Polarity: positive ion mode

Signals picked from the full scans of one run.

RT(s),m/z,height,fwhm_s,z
332,772.203,4.0e1,3,-
332,159.965,1.1e1,4,-
332,182.978,1.1e1,6,-
332,736.198,1.9e1,3,-
332,112.957,1.3e1,6,-
333,114.970,1.2e1,10,-
334,117.928,1.0e1,4,-
334,557.167,3.9e1,3,-
335,128.954,6.1e1,4,-
335,667.230,1.1e1,5,-
336,139.987,9.3e0,4,-
336,537.190,9.4e0,5,-
337,171.989,1.3e1,7,-
338,102.015,1.0e1,4,-
339,563.287,2.0e1,3,-
339,100.509,1.1e1,3,-
339,599.304,5.1e1,3,-
340,115.966,1.3e1,4,-
340,771.238,5.9e1,3,-
341,112.016,2.1e1,18,-
342,567.162,7.3e1,3,-
342,145.932,1.6e1,4,-
342,117.932,9.2e0,4,-
342,111.981,2.8e1,7,-
342,659.161,2.3e1,3,-
343,711.182,3.5e1,4,-
343,712.196,1.9e1,3,-
343,115.961,1.5e1,5,-
345,141.959,4.6e1,7,-
345,145.927,1.6e1,4,-
345,672.174,9.1e0,3,-
346,171.993,1.1e1,3,-
346,114.964,1.1e1,4,-
347,331.080,6.3e1,3,-
347,213.148,5.7e1,3,-
347,332.088,1.7e1,5,-
347,115.965,9.3e0,4,-
347,156.965,1.2e1,9,-
348,186.959,3.7e1,7,-
348,330.076,2.8e1,5,-
348,186.955,4.1e1,6,-
348,112.959,1.6e1,3,-
349,659.157,1.4e1,2,-
349,110.016,1.9e1,16,-
349,111.518,9.5e0,8,-
350,236.173,1.0e1,8,-
351,169.981,1.6e1,10,-
352,569.128,1.8e1,5,-
352,157.996,1.3e1,4,-
354,182.974,1.1e1,4,-
354,233.982,1.3e1,2,-
355,186.953,3.0e1,4,-
355,159.964,1.2e1,5,-
355,789.332,1.7e1,3,-
355,112.964,1.0e1,4,-
357,527.146,2.4e1,4,-
358,111.017,5.5e1,40,-
358,139.987,9.1e0,5,-
360,113.964,7.0e1,50,-
360,100.508,1.5e1,10,-
360,111.020,5.8e1,5,-
360,741.183,1.7e1,3,-
360,114.971,1.5e1,9,-
361,169.977,1.6e1,9,-
361,117.953,1.2e1,5,-
362,157.997,1.9e1,5,-
363,631.153,1.5e1,4,-
363,470.101,1.0e1,4,-
363,128.951,6.9e1,41,-
363,700.192,5.7e1,3,-
365,114.974,1.5e1,4,-
365,112.954,1.2e1,5,-
365,182.970,1.2e1,4,-
366,527.154,2.6e1,2,-
366,145.926,1.7e1,7,-
366,154.990,1.4e1,6,-
367,671.193,3.6e1,6,-
367,671.177,3.0e1,5,-
368,629.124,5.9e1,3,-
369,100.509,1.3e1,9,-
370,669.176,1.5e1,5,-
372,141.960,4.2e1,9,-
372,112.958,1.6e1,9,-
373,186.956,4.9e1,20,-
374,823.334,6.8e1,3,-
374,143.960,1.1e1,3,-
374,557.159,4.8e1,5,-
374,643.162,3.3e1,4,-
375,111.983,2.0e1,4,-
375,113.965,6.1e1,7,-
375,241.886,1.2e1,3,-
375,100.506,9.8e0,3,-
376,110.017,2.1e1,25,-
376,112.014,3.0e1,44,-
377,690.196,3.3e1,3,-
377,130.004,1.2e1,7,-
377,171.988,1.0e1,3,-
378,509.134,1.6e1,4,-
378,158.000,1.4e1,6,-
378,139.988,1.4e1,7,-
378,156.964,1.2e1,6,-
379,141.956,3.3e1,7,-
379,613.152,3.1e1,3,-
379,161.127,2.5e1,3,-
380,179.143,5.1e1,2,-
380,431.127,4.4e1,3,-
380,159.960,1.6e1,5,-
380,114.975,1.0e1,5,-
381,669.180,5.7e1,3,-
381,169.981,1.8e1,6,-
383,447.216,6.2e1,3,-
383,442.258,3.0e1,3,-
383,182.963,1.1e1,3,-
384,130.009,1.0e1,5,-
384,139.983,1.0e1,2,-
385,417.078,1.9e1,3,-
385,154.987,1.3e1,7,-
385,810.266,6.3e1,4,-
385,418.073,2.0e1,3,-
385,282.225,1.3e1,5,-
386,113.963,6.1e1,19,-
386,111.521,9.3e0,4,-
387,156.966,1.3e1,4,-
387,115.965,2.0e1,18,-
387,184.981,9.1e0,5,-
388,113.963,6.9e1,34,-
388,112.957,1.2e1,4,-
389,269.137,5.8e1,4,-
389,419.098,4.8e1,3,-
389,169.976,1.6e1,6,-
392,159.963,1.0e1,7,-
393,114.966,1.4e1,4,-
393,139.989,1.2e1,3,-
394,779.228,1.4e1,3,-
394,111.979,2.1e1,3,-
394,156.963,1.3e1,5,-
394,111.519,1.0e1,7,-
396,171.991,1.8e1,10,-
398,549.298,5.1e1,2,-
398,315.229,4.7e1,2,-
398,156.969,1.3e1,5,-
398,112.016,2.5e1,5,-
398,115.961,1.4e1,4,-
399,126.959,9.3e0,5,-
400,117.958,9.9e0,4,-
401,102.017,9.4e0,4,-
401,110.017,3.2e1,20,-
401,130.007,1.0e1,8,-
403,112.013,2.8e1,7,-
403,130.965,6.9e1,77,1
403,157.998,1.9e1,12,-
404,112.957,1.9e1,3,-
404,241.887,1.9e1,4,-
404,139.983,1.2e1,6,-
404,803.263,9.1e0,3,-
405,115.964,1.9e1,5,-
405,803.214,1.6e1,4,-
405,258.889,1.0e1,3,-
407,128.950,6.4e1,41,-
407,113.017,1.0e1,3,-
407,111.518,1.2e1,5,-
408,114.969,1.1e1,3,-
409,974.368,1.8e1,3,-
411,186.958,4.5e1,7,-
412,159.960,1.8e1,6,-
413,141.956,4.0e1,11,-
413,110.015,1.6e1,6,-
413,303.886,9.1e0,8,-
414,154.984,1.2e1,7,-
414,143.955,1.2e1,5,-
415,115.961,1.7e1,6,-
415,145.931,1.6e1,9,-
416,111.983,2.6e1,8,-
416,128.952,6.6e1,4,-
416,139.986,1.6e1,6,-
417,112.958,2.1e1,5,-
417,100.507,2.1e1,7,-
419,115.965,1.9e1,6,-
419,157.083,1.0e1,4,-
419,141.959,4.7e1,46,-
419,117.930,9.1e0,7,-
420,303.880,1.0e1,6,-
421,241.888,9.1e0,4,-
421,154.989,2.3e1,3,-
422,143.956,1.4e1,9,-
425,330.067,2.1e1,3,-
425,126.956,1.0e1,9,-
425,112.014,3.5e1,22,-
425,114.968,1.2e1,5,-
425,156.968,1.2e1,3,-
425,236.929,9.1e0,4,-
426,430.002,1.1e1,4,-
427,169.976,1.4e1,5,-
427,111.517,1.1e1,8,-
428,141.960,4.8e1,7,1
429,158.006,1.6e1,6,-
429,171.989,1.2e1,6,-
429,360.274,3.7e1,4,-
429,154.994,1.5e1,4,-
430,384.154,2.2e1,5,-
